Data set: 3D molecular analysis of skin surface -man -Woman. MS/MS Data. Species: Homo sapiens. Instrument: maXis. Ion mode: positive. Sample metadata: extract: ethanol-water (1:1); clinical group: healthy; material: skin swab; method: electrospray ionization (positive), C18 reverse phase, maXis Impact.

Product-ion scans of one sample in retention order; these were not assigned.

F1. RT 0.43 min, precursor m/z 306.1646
Ion m/z|RA
132.105|36
138.066|24
147.075|44
173.150|23
175.071|91
219.135|100
242.135|23
259.057|25
288.153|25
304.143|24

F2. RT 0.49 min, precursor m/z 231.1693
Ion m/z|RA
119.834|31
143.174|36
150.114|30
183.114|79
185.043|31
190.964|55
211.100|29
213.158|39
229.149|42
231.168|100

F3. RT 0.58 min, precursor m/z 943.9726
Ion m/z|RA
205.098|22
228.104|34
261.149|25
366.072|22
377.019|19
400.906|19
470.861|19
766.978|22
874.036|20
943.985|100

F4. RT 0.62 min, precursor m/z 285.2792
Ion m/z|RA
107.087|35
117.096|38
125.099|36
143.141|34
181.157|37
182.165|34
229.214|34
279.106|35
282.976|34
285.277|100

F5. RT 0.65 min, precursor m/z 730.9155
Ion m/z|RA
228.116|60
289.017|60
370.084|100
496.785|62
549.271|98
561.450|100
561.723|85
615.928|62
627.838|66
639.847|64

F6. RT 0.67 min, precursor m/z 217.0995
Ion m/z|RA
110.981|26
117.090|24
139.078|27
147.080|31
174.010|25
174.997|41
183.101|25
215.022|38
215.086|28
217.103|100

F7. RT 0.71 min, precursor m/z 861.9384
Ion m/z|RA
261.120|74
365.109|98
447.171|94
564.741|85
570.968|80
575.857|85
729.928|100
791.476|80
860.382|78
861.944|83

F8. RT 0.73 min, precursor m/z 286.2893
Ion m/z|RA
107.083|68
139.113|81
182.166|100
187.177|71
198.108|65
239.946|76
244.253|71
251.136|78
281.338|73
284.297|73

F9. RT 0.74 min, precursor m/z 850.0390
Ion m/z|RA
148.963|28
183.096|34
291.907|27
300.934|31
319.936|38
451.960|28
471.963|36
544.961|30
608.955|34
807.999|100

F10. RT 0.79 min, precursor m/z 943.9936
Ion m/z|RA
523.168|14
570.630|22
599.977|18
601.802|13
657.858|18
745.989|17
766.792|14
827.993|12
898.862|15
943.995|100

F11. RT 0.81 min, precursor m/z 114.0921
Ion m/z|RA
96.083|15
114.092|100

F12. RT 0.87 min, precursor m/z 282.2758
Ion m/z|RA
114.096|96
140.987|74
149.005|100
195.178|75
210.930|79
234.088|77
245.196|77
265.248|89
280.148|79
282.277|95
